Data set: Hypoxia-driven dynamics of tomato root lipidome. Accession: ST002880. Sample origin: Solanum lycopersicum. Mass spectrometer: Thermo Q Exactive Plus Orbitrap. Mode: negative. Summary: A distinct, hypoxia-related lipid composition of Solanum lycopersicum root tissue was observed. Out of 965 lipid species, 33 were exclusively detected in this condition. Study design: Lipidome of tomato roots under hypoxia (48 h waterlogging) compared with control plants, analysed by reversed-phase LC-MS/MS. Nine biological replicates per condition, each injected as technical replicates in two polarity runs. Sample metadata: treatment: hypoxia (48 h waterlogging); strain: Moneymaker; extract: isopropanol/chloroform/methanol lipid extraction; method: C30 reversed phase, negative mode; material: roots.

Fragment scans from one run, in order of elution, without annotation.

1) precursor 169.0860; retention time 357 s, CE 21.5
56.083	69
59.908	58
71.049	92
101.007	61
125.059	88
125.096	999
137.961	62
144.916	67
169.086	530

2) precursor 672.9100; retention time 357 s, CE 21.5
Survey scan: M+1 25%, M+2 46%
76.911	479
104.088	582
158.975	999
226.172	674
383.704	524
424.818	559
441.218	562

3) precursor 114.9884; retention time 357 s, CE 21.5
68.994	190
68.997	35
97.930	95
99.924	999

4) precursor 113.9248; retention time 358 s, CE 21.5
68.994	407
69.998	396
97.930	96
113.925	999

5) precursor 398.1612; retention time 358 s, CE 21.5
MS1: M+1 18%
63.018	92
97.930	406
98.937	152
113.925	271
119.019	82
135.064	97
142.927	295
225.226	93
251.741	84
353.164	999

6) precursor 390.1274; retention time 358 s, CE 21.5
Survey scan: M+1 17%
58.086	81
73.946	94
96.057	88
134.893	234
151.809	106
167.149	97
212.971	90
314.365	90
347.329	106
355.158	999

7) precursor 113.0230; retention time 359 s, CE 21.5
68.994	999

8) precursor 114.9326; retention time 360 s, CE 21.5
68.994	204
97.930	73
99.924	769
114.933	999

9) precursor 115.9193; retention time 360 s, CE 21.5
70.592	27
99.924	100
115.919	999

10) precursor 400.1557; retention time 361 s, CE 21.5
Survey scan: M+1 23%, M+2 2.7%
99.924	558
100.932	145
115.919	366
116.927	32
144.922	392
355.158	999

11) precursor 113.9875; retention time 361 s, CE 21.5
63.887	32
68.994	999
69.998	936
97.930	236
113.988	172

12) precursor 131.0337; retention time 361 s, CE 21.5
87.044	300
99.924	579
106.913	81
113.925	999
131.034	96

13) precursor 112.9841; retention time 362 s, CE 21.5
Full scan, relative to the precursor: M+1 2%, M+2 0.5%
68.994	999
69.551	40
112.984	93

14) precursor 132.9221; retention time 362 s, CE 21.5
100.932	72
115.919	999
116.920	47
132.922	200

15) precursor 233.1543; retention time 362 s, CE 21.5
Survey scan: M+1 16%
83.048	15
147.939	13
233.154	999

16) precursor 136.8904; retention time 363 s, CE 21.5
93.033	57
93.044	29
136.890	999

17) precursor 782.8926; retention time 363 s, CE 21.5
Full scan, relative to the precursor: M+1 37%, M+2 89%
100.932	187
115.919	420
156.980	46
158.974	999
159.975	31

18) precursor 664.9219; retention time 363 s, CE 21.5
141.091	999
176.169	240
300.083	312
429.525	280
604.398	438

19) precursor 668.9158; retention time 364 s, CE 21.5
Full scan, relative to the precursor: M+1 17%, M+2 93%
52.966	786
70.001	784
89.972	999
158.974	787
319.129	989

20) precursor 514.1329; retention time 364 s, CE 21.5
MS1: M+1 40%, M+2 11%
70.093	281
70.097	65
99.924	999
115.919	43
116.927	84
158.974	125
199.850	782
200.858	938
258.901	104
339.733	38
355.158	537
392.044	36
439.090	45
455.086	100

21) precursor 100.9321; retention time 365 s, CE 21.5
71.102	27
100.932	999

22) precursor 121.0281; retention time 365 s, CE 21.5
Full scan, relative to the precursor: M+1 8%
74.044	13
80.065	14
90.865	16
121.028	999

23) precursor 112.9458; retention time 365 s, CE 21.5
68.994	999

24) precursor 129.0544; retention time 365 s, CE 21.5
71.035	999
99.924	273
103.989	241
129.055	260

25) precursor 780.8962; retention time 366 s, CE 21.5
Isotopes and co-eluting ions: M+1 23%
70.888	44
70.892	109
100.932	180
115.919	442
156.980	59
158.974	999

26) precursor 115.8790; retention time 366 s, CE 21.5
99.924	999
115.878	89

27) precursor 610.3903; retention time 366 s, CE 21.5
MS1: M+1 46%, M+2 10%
70.054	91
355.158	999

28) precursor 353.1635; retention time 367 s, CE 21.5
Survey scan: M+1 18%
114.933	56
195.810	12
309.173	16
353.164	999

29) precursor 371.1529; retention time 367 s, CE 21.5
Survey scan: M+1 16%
51.898	25
55.069	25
115.919	113
339.162	215
371.153	999

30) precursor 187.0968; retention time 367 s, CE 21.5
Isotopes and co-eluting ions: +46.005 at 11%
71.065	144
71.069	87
72.895	47
97.930	58
99.924	122
113.925	85
125.096	482
142.897	154
143.898	112
158.892	172
159.892	179
187.097	999

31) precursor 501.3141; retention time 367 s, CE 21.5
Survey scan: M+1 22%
96.119	31
117.904	30
157.139	33
297.145	38
501.314	999

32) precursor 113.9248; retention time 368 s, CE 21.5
68.994	379
69.998	292
97.930	93
113.925	999

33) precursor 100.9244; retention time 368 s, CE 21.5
99.924	338
100.902	5
100.925	264
100.932	999

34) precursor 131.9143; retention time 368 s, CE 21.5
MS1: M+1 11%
99.924	81
100.932	50
115.919	999

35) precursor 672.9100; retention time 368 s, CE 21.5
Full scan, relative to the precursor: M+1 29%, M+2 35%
102.050	499
158.974	999
168.867	471
180.851	556
542.433	660
565.153	603

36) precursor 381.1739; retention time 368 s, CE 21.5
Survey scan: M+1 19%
56.937	18
70.907	105
89.919	16
116.927	78
133.100	17
158.994	18
189.079	20
353.665	18
381.174	999

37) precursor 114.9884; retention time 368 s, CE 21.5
68.994	162
70.904	104
97.930	80
99.924	999

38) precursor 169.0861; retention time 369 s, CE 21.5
115.080	67
123.080	73
125.096	999
169.086	398

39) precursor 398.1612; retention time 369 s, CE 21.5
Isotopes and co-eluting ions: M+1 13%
97.930	681
113.925	366
129.953	82
142.928	364
157.052	106
353.164	999
363.234	91

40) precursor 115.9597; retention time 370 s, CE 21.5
99.924	999

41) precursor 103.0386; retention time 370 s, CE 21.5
57.033	551
59.049	108
70.008	999
100.924	319
103.038	188

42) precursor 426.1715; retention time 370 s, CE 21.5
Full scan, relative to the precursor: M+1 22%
53.006	72
99.924	676
100.864	62
100.932	147
115.919	375
144.922	503
237.798	68
317.171	88
381.174	999

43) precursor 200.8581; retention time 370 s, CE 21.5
70.909	27
99.924	69
156.895	13
200.858	999

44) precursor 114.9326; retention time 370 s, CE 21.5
68.994	168
97.930	79
99.924	831
114.933	999

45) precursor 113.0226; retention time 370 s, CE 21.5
68.994	999

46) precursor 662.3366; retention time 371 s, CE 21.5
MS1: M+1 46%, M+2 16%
100.932	261
115.919	553
139.995	37
158.974	999
167.890	44
356.659	42
381.174	163
425.302	47
435.813	43
575.876	53
639.000	42

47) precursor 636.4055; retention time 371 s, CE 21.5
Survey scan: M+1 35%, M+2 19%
69.077	999
69.081	200
79.920	45
148.883	52
158.972	46
355.158	882
381.174	903
536.269	58
594.649	57

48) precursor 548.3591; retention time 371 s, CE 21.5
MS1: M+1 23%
56.973	914
58.905	892
107.957	871
159.970	924
172.022	996
235.823	999
246.018	916
314.949	920
365.869	938

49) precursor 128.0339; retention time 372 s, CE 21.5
53.159	159
57.619	122
57.622	128
61.484	133
70.847	946
73.306	140
74.414	123
79.934	136
99.924	218
115.311	168
128.034	999

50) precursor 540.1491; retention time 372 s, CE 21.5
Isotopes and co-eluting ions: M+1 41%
87.961	77
99.924	885
156.999	84
158.043	76
199.851	626
200.858	999
258.898	87
298.049	76
381.172	513
383.753	95

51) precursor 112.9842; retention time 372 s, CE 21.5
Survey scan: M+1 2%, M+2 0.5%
68.994	999
112.984	98

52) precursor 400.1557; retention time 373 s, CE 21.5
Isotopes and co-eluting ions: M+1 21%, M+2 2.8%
70.929	48
99.924	541
100.932	141
115.919	347
116.927	33
144.922	442
355.158	999

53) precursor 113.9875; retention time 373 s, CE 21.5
68.994	999
69.998	845
97.930	265
113.988	174

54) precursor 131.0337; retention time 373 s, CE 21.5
53.924	55
64.014	57
87.044	174
99.924	416
113.925	999
131.033	103

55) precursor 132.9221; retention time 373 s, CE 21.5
100.932	78
115.919	999
116.919	41
132.922	219

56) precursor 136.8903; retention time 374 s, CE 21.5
82.062	14
93.033	39
136.890	999

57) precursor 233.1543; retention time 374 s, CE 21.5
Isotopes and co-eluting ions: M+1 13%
62.888	15
167.970	14
219.269	32
233.154	999

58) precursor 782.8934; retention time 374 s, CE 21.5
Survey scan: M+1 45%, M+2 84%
100.932	132
115.919	488
156.980	43
158.974	999

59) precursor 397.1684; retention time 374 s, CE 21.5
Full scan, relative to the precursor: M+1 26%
115.919	153
147.925	120
365.181	222
397.168	999

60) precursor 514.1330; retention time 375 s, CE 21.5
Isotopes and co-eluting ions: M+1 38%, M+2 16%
99.924	929
199.851	946
200.857	999
309.259	381
355.155	440

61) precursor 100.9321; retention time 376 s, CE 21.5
70.024	12
70.028	42
100.932	999

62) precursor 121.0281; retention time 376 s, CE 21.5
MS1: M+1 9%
69.043	18
100.924	19
121.028	999

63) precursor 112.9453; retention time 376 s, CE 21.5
68.994	999

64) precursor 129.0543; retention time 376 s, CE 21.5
53.406	225
70.832	999
70.837	679
85.028	395
99.924	484
107.606	232
110.043	245

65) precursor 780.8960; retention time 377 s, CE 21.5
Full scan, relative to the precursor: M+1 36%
70.893	111
100.932	163
113.925	32
115.919	469
156.980	66
158.974	999
735.469	84

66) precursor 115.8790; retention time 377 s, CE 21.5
99.924	999
115.877	61

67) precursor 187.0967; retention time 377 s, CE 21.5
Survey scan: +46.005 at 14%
97.064	36
97.930	54
98.938	74
99.924	130
113.925	118
125.096	399
142.897	45
143.898	97
158.892	124
159.893	157
187.097	999

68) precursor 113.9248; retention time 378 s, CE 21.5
59.049	20
68.994	409
69.998	355
70.925	91
83.026	16
97.930	96
113.925	999

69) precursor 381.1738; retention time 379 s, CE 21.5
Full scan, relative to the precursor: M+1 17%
99.924	8
115.919	12
116.927	77
337.185	15
381.174	999

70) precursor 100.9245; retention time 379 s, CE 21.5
80.924	14
100.925	999

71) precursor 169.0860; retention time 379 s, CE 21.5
86.073	54
87.966	72
102.025	58
125.096	999
169.086	283

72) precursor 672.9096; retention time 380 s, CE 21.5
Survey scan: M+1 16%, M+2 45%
69.019	999
158.974	51
169.006	32
227.148	38
241.061	37
341.703	34
535.806	37
613.513	39

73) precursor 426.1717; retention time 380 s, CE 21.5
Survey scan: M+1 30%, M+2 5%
99.924	678
100.932	165
115.919	390
116.927	41
144.922	418
381.174	999

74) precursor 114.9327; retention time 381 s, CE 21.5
68.994	209
70.944	130
70.947	40
97.930	121
99.924	777
114.933	999
